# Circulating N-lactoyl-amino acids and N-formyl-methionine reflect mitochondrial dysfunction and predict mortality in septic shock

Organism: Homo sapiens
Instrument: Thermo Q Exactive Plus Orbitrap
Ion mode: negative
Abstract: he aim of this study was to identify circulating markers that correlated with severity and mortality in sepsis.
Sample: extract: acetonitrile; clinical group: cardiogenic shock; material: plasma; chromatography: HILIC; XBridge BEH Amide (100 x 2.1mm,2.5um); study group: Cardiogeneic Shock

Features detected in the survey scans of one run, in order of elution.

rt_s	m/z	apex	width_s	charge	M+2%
287	466.206	1.6e5	6	-	-
287	93.010	1.5e5	242	-	-
287	343.187	1.2e5	6	-	-
287	202.049	1.1e5	9	-	-
287	238.025	8.8e4	8	-	-
287	401.062	8.3e4	7	-	-
287	119.050	7.5e4	8	-	-
287	397.116	6.3e4	18	-	-
287	351.074	5.9e4	13	-	-
287	93.035	5.9e4	6	-	-
287	332.080	4.5e4	8	-	-
287	134.061	3.2e4	6	-	-
288	262.070	5.1e5	8	1	-
288	403.027	3.3e5	9	-	-
288	360.130	3.2e5	7	-	-
288	797.096	2.6e5	6	-	-
288	590.109	2.5e5	6	-	-
288	608.049	2.5e5	7	-	-
288	267.010	9.6e4	9	-	-
288	379.069	9.0e4	13	-	-
288	409.035	8.8e4	8	-	-
288	208.062	8.0e4	6	-	-
288	467.091	7.0e4	7	-	-
288	588.144	6.6e4	5	-	-
288	344.073	6.4e4	7	-	-
288	278.044	6.0e4	6	-	-
288	405.105	5.9e4	6	-	-
288	158.939	4.8e4	12	-	-
288	284.052	4.4e4	7	-	-
288	299.968	3.9e4	13	-	-
288	447.009	3.9e4	8	-	-
288	181.000	3.8e4	13	-	-
288	115.004	3.8e4	26	-	-
288	410.148	3.7e4	6	-	-
288	215.056	3.6e4	5	-	-
289	103.040	6.7e5	8	-	-
289	264.035	4.7e5	13	-	-
289	82.954	4.5e5	13	-	-
289	97.041	2.8e5	118	-	-
289	239.991	2.3e5	13	-	-
289	736.132	1.6e5	5	-	-
289	426.973	1.2e5	6	-	-
289	445.012	1.1e5	9	-	-
289	217.083	9.6e4	7	-	-
289	241.988	8.6e4	12	-	-
289	182.050	7.6e4	7	-	-
289	165.023	6.8e4	9	-	-
289	407.070	6.5e4	7	-	-
289	181.994	5.7e4	7	-	-
289	88.988	5.1e4	5	-	-
289	169.051	4.6e4	7	-	-
289	214.997	4.0e4	12	-	-
289	135.971	3.6e4	36	-	-
289	122.033	3.5e4	16	-	-
290	134.028	4.6e5	7	-	-
290	339.092	4.3e5	9	-	-
290	534.050	3.7e5	4	-	-
290	531.110	3.7e5	5	-	-
290	509.127	1.9e5	5	-	-
290	348.070	1.2e5	7	-	-
290	194.906	1.1e5	13	-	-
290	404.991	9.9e4	6	-	-
290	333.057	9.5e4	8	-	-
290	221.951	7.7e4	6	-	-
290	281.957	7.6e4	9	-	-
290	361.008	5.5e4	13	-	-
290	277.074	5.5e4	9	-	-
290	131.071	4.8e4	50	-	-
290	365.090	4.0e4	8	-	-
290	171.020	3.4e4	30	-	-
292	145.014	5.2e5	12	-	-
292	198.075	4.1e5	7	-	-
292	476.025	4.0e5	7	1	-
292	473.085	3.0e5	5	-	-
292	296.135	1.8e5	6	-	-
292	514.138	1.3e5	5	-	-
292	200.969	1.3e5	7	-	-
292	327.064	1.2e5	7	-	-
292	182.116	1.2e5	7	-	-
292	346.966	1.1e5	6	-	-
292	136.007	1.1e5	7	-	-
292	150.056	1.0e5	8	-	-
292	189.088	9.1e4	8	-	-
292	200.986	6.9e4	14	-	-
292	112.937	6.4e4	8	-	-
292	122.025	5.8e4	12	-	-
292	351.011	5.6e4	9	-	-
292	483.149	4.7e4	5	-	-
292	378.073	3.8e4	9	-	-
292	108.020	3.5e4	42	-	-
292	213.078	3.4e4	41	-	-
293	307.047	6.6e5	6	-	-
293	451.103	5.8e5	5	-	-
293	134.895	4.8e5	7	-	-
293	156.053	2.3e5	19	-	-
293	144.067	1.8e5	8	-	-
293	136.892	1.3e5	8	-	-
293	218.104	1.1e5	6	-	-
293	106.041	8.7e4	51	-	-
293	80.965	8.0e4	6	-	-
